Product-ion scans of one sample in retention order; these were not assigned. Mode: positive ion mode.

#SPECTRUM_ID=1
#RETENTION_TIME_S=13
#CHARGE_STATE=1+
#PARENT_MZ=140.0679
Mass	intensity (%)
57.9352	5
67.9351	4
72.9372	2
74.0966	62
80.9451	15
82.0138	16
98.9554	6
98.9613	2
100.0242	74
111.9683	2
114.0889	7
115.9700	2
116.9659	67
116.9722	16
117.9652	4
117.9904	2
118.0348	25
140.0680	100

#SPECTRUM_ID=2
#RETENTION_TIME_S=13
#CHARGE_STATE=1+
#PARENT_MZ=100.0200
Mass	intensity (%)
58.9982	77
59.9408	4
59.9989	4
77.0084	61
78.0092	3
82.0138	100
83.0143	4
95.0188	11

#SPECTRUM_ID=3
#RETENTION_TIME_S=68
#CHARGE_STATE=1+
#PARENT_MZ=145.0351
Mass	intensity (%)
56.9652	4
84.9598	31
89.0386	2
97.0076	6
98.0965	2
102.9703	7
104.0084	2
121.9660	7
122.0191	100

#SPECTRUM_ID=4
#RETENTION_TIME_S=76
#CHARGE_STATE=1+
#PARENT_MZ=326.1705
Mass	intensity (%)
70.0654	69
71.0858	25
81.0450	11
83.0606	15
84.0810	11
92.9626	9
95.0606	68
99.0806	13
110.0711	100
112.0871	48
119.9429	11
152.0942	24
156.0768	85
242.8625	11
258.1107	10
282.1816	14
308.1589	13

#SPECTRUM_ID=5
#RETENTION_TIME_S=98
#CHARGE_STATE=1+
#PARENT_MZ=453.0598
Mass	intensity (%)
90.9079	2
162.0545	4
220.0284	11
228.1185	3
236.0232	4
238.0387	16
246.0067	4
256.0495	9
264.0172	100
265.0196	4
282.0279	98
283.0317	3
453.0597	39

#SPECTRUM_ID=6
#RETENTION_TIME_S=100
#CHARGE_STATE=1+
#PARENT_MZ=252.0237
Mass	intensity (%)
109.0263	4
121.1116	4
147.0546	6
207.0759	28
233.0921	41
252.0240	100

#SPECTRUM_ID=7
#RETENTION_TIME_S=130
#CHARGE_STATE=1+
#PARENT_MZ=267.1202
Mass	intensity (%)
56.9653	8
69.0702	5
70.0656	5
79.1005	6
84.0808	11
154.0843	7
194.7714	5
210.9480	4
224.1639	5
249.1084	7
267.1194	100

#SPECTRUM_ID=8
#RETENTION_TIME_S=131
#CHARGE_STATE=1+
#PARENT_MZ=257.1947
Mass	intensity (%)
69.0700	2
70.0652	2
96.0806	2
110.0711	2
110.0960	2
140.0681	6
156.0774	2
220.1697	25
221.1726	4
238.1799	49
238.2032	2
239.1828	16
257.1935	100

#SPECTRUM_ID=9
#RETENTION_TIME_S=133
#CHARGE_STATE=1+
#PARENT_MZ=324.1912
Mass	intensity (%)
70.0654	10
72.0811	7
84.0809	26
86.0966	7
87.0305	5
110.0712	25
119.9854	4
120.0804	5
130.0865	8
146.0608	5
152.0817	6
190.0468	4
221.1621	5
225.1216	17
228.2601	4
236.1755	31
278.1869	21
282.1808	9
306.1725	8
324.1872	100

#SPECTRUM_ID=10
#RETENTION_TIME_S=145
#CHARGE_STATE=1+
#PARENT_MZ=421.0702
Mass	intensity (%)
70.0653	2
84.0808	2
86.0965	2
204.0334	2
220.0278	10
222.0434	11
230.0126	5
238.0384	2
240.0551	8
248.0225	100
249.0262	3
266.0331	80
267.0366	5
421.0696	34

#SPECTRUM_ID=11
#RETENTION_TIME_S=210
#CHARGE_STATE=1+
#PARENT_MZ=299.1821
Mass	intensity (%)
70.0653	3
84.0808	4
107.0491	100
108.0522	5
123.0437	3
145.0648	3
161.0591	7
183.0804	4
187.0389	4
193.0492	7
205.0498	3
225.0906	3
239.0700	16
253.0853	21
281.0805	13
299.1786	14

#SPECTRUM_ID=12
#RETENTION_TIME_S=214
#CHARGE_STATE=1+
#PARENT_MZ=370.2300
Mass	intensity (%)
52.0031	1
70.0654	2
74.0607	1
77.8836	1
81.0698	2
84.0806	2
85.0178	1
86.0964	2
91.0542	1
95.0854	2
121.1010	2
124.0762	1
143.0839	1
289.1791	2
306.2091	1
334.2358	2
351.2118	2
352.2149	2
353.2527	1
370.2282	100

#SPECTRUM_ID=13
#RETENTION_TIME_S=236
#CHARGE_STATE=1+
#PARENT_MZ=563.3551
Mass	intensity (%)
78.0692	6
81.9206	7
86.0966	9
110.0710	13
116.0705	8
181.2255	6
209.0803	7
229.7494	6
401.4254	8
420.2857	14
497.8169	7
563.3609	100

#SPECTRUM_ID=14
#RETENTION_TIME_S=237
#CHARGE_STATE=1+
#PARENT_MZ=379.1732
Mass	intensity (%)
67.0545	3
69.0701	4
81.0700	5
84.0810	5
91.0537	3
95.0856	6
109.1010	4
121.1011	3
125.0963	3
131.0856	3
136.0611	5
145.1015	4
159.1169	3
332.2031	3
379.1704	100

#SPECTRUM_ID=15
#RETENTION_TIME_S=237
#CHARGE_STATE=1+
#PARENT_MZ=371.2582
Mass	intensity (%)
81.0700	11
93.0699	8
95.0855	18
105.0698	9
107.0855	7
119.0854	9
121.1009	7
133.1012	7
143.0855	7
145.1011	12
157.1011	13
159.1168	12
175.1118	7
183.1169	8
197.1323	10
199.1480	7
211.1478	12
225.1637	12
317.2261	8
335.2368	16
353.2473	100
354.2505	15

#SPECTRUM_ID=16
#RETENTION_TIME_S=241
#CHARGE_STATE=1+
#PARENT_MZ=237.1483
Mass	intensity (%)
67.0546	41
79.0544	30
81.0700	54
83.0857	10
84.0808	10
93.0697	25
95.0490	14
95.0854	100
107.0489	27
107.0855	28
109.0649	14
109.1010	43
121.0646	33
121.1010	32
131.0852	14
145.1010	10
149.0596	8
173.1317	8
177.1277	65
191.1432	11
219.1365	8
237.1465	73

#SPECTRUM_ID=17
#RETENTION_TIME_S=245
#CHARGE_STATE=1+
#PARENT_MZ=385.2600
Mass	intensity (%)
70.0655	13
79.0542	4
81.0697	6
83.0856	3
84.0808	4
95.0856	4
97.1010	4
107.0853	5
109.1011	5
110.0714	3
125.0961	4
135.0808	3
145.1012	4
147.1160	4
157.1014	4
171.1162	4
286.1999	3
385.2549	100

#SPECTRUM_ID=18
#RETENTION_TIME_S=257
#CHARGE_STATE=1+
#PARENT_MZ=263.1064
Mass	intensity (%)
55.0547	18
67.0544	28
70.0654	17
79.0543	47
81.0700	55
93.0700	50
95.0856	59
98.0597	16
105.0699	25
107.0854	53
119.0855	45
121.1007	25
131.0852	21
133.1007	18
135.1165	28
137.0965	19
147.0807	20
147.1171	21
157.1011	17
245.0965	18
245.1546	22
263.1048	100

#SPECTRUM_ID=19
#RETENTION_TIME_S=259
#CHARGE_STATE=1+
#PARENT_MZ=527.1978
Mass	intensity (%)
107.0857	2
116.0706	2
119.0858	2
172.9428	2
270.0547	3
310.9136	2
315.0506	13
331.0808	100
332.0840	10
393.2098	39
411.2207	67
411.2721	3
412.2238	9
429.2311	55
430.2340	4
447.2413	44
448.2491	3
465.2520	4
491.1743	4
509.1924	14
510.1861	3
527.2014	43

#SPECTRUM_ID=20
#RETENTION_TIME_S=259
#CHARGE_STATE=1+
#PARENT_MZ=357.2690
Mass	intensity (%)
81.0701	23
91.0541	11
93.0699	20
95.0855	25
105.0699	21
107.0857	25
109.1012	12
119.0854	17
121.1013	16
131.0854	11
133.1011	20
134.1044	11
145.1012	20
146.1044	13
147.1169	12
159.1166	19
160.1201	17
200.1513	11
214.1671	21
228.1822	14
242.1984	12
357.2704	100

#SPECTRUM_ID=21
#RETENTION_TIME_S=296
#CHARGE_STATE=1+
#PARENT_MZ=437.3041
Mass	intensity (%)
81.0700	21
95.0854	48
107.0854	30
109.1011	21
119.0854	33
121.1011	26
133.1010	32
145.1010	42
147.1166	29
149.1323	24
157.1012	24
159.1167	100
161.1323	33
171.1165	22
173.1324	36
175.1479	48
185.1324	40
187.1480	67
189.1637	29
201.1636	35
204.1744	21
437.3019	99

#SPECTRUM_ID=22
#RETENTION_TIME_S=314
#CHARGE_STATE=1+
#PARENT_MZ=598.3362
Mass	intensity (%)
86.0966	2
140.0685	3
153.0433	2
162.0548	100
163.0579	3
177.1642	2
190.0497	38
208.0603	66
209.0642	2
352.0994	2

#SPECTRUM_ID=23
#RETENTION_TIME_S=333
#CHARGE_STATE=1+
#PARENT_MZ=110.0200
Mass	intensity (%)
67.0545	11
72.9373	3
77.9988	12
81.0336	3
81.0699	4
86.0062	2
87.0040	100
88.0041	7
90.9476	2
96.0092	8
97.0093	4

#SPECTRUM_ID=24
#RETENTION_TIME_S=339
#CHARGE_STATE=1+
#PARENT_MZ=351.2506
Mass	intensity (%)
81.0701	6
109.1016	3
157.8503	3
163.8507	3
279.8630	3
351.2517	100

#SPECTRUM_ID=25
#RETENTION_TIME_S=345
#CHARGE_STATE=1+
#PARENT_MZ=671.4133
Mass	intensity (%)
52.0778	9
59.9678	10
103.1394	10
119.0855	10
127.1176	14
153.8680	12
396.2714	13
446.8611	13
575.8554	13
671.4042	100

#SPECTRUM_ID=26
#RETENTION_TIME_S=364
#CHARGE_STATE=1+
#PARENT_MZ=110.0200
Mass	intensity (%)
67.0545	14
72.9373	3
77.9988	11
81.0700	4
86.0063	2
87.0040	100
88.0042	7
90.9475	3
96.0092	9
97.0095	3

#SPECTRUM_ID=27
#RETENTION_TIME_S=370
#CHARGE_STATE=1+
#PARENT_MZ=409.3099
Mass	intensity (%)
81.0699	43
95.0854	75
105.0699	37
107.0855	61
109.1012	68
111.0805	41
119.0856	64
121.1012	100
133.1013	41
135.1168	53
147.1167	47
149.1324	78
159.1171	41
161.1326	45
173.1320	50
175.1481	60
177.1636	65
187.1482	61
189.1637	62
201.1632	40
203.1793	39
391.2971	36

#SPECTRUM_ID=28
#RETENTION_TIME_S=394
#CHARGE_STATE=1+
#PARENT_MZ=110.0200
Mass	intensity (%)
67.0546	11
69.0701	2
72.9373	3
77.9989	11
81.0699	3
86.0065	2
87.0041	100
88.0042	6
90.9475	3
96.0093	8
97.0095	3

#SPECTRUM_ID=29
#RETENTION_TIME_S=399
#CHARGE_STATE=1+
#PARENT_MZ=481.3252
Mass	intensity (%)
52.9068	2
84.0353	3
95.0856	2
155.0099	11
324.9483	3
481.3294	100

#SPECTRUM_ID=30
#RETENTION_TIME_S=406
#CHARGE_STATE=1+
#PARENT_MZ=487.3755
Mass	intensity (%)
73.5531	1
80.9480	28
95.6568	2
398.5913	2
487.3763	100

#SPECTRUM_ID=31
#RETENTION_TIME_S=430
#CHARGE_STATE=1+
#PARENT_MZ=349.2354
Mass	intensity (%)
224.1617	6
234.0776	6
238.1654	6
349.2343	100

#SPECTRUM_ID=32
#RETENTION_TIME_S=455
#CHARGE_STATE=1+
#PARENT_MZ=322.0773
Mass	intensity (%)
79.9053	2
135.9228	2
158.0359	3
203.0542	2
267.8527	2
281.0511	11
283.0312	16
291.1837	3
299.0615	100
300.0614	16

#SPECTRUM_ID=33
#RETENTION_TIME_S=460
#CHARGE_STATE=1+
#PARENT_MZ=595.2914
Mass	intensity (%)
51.9214	4
70.8957	4
84.9108	3
92.9412	4
97.0260	4
99.0418	32
206.7768	4
208.1271	4
259.9417	4
447.2197	5
462.2408	6
463.2473	6
504.3076	4
535.2678	31
595.2908	100

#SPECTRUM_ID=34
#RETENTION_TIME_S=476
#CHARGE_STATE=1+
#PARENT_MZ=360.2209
Mass	intensity (%)
55.9140	2
319.1939	100
320.1998	12
337.2048	72
338.2072	4
341.2111	5

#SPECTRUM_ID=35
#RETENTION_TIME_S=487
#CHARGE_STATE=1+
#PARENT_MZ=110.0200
Mass	intensity (%)
67.0545	3
72.9373	3
77.9989	12
86.0063	2
87.0041	100
88.0042	13
90.9477	3
96.0092	9
97.0095	5

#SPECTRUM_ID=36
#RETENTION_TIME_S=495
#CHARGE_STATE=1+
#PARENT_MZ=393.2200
Mass	intensity (%)
52.9686	2
113.1476	3
116.9624	3
292.9625	3
307.1351	17
309.1498	26
310.1547	4
311.1664	19
325.1452	4
327.1607	15
329.1771	100
330.1808	7
342.0178	4
344.2914	3
347.1876	32
352.1915	4

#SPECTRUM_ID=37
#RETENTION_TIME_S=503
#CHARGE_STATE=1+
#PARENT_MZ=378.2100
Mass	intensity (%)
72.9373	5
333.1499	12
335.1664	75
336.1721	3
337.1816	100
338.1846	8
353.1779	7
355.1928	99
355.2366	4
356.1973	4
378.2089	7

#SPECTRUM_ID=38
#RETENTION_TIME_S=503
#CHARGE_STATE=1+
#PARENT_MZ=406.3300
Mass	intensity (%)
119.0855	2
121.1010	3
145.1010	3
149.1318	2
175.1479	3
177.1626	2
187.1479	6
201.1639	7
203.1800	2
215.1788	6
360.3235	100
361.3270	9
406.3285	84

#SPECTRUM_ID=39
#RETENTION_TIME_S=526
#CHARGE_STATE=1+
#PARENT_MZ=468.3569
Mass	intensity (%)
186.0653	13
305.2823	11
332.7607	3
353.1282	2
445.2085	3
468.3569	100

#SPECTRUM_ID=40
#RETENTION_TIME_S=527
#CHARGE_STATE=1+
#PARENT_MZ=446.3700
Mass	intensity (%)
151.8797	6
164.0842	31
165.0909	68
205.1228	7
225.8518	6
349.9090	7
428.3648	100

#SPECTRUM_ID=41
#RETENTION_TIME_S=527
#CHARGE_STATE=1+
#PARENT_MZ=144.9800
Mass	intensity (%)
62.9294	23
103.9554	10
121.9661	100
144.9820	5

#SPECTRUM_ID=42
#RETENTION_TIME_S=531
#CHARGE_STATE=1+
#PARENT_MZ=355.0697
Mass	intensity (%)
61.0108	16
71.0858	4
73.0470	36
75.0262	9
77.0056	16
79.0211	21
91.0573	100
93.0365	21
95.0158	31
114.0725	4
117.0731	25
131.0887	20
135.0831	3
258.8625	3
268.9767	4
285.0089	47
286.0096	4
313.2909	6
314.2946	3
331.3027	11
332.3023	3
355.0697	45

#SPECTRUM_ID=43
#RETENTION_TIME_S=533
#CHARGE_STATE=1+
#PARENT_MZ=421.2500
Mass	intensity (%)
63.8964	2
274.0532	3
335.1671	19
337.1810	29
339.1989	25
353.1768	4
354.3209	2
355.1936	13
357.2083	100
358.2131	10
375.2191	21
380.2242	3
384.0065	3
403.6895	2

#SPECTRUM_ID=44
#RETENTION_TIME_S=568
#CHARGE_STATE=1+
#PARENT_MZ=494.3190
Mass	intensity (%)
57.0703	32
89.1172	3
91.0543	4
102.9268	3
147.1155	5
253.0423	98
309.1039	68
365.1675	100
366.1724	13
421.2299	38
477.2977	5

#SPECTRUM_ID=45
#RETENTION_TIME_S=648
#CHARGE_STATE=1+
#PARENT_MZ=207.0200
Mass	intensity (%)
86.0532	2
115.9640	100
116.9718	3
133.9744	35
138.9803	3
156.9901	4
165.9914	5
184.0015	14

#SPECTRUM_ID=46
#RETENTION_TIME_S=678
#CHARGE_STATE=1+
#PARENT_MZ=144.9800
Mass	intensity (%)
62.9294	20
103.9554	10
121.9660	100
144.9818	5

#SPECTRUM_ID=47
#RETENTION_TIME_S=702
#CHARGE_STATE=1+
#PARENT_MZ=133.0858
Mass	intensity (%)
64.9278	25
89.0019	36
89.0597	100
96.9396	5
98.0076	28
118.9673	6
123.9645	24

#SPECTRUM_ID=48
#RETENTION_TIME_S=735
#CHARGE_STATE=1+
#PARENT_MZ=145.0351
Mass	intensity (%)
62.9295	3
84.9598	15
97.0076	7
102.9702	3
104.0083	2
121.9661	22
122.0192	100
145.0353	2

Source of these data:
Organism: Mus musculus
Mass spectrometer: Q Exactive
Sleep: sleep deprivation
Strain: C57BL/6N
Treatment: BBS (control)
Latitude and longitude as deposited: 42.06 N, 87.67 W
Extract: methanol-water (1:1)
Time: post stress
Material: stool
Method: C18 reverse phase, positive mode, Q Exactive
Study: ONR Primary - Stool
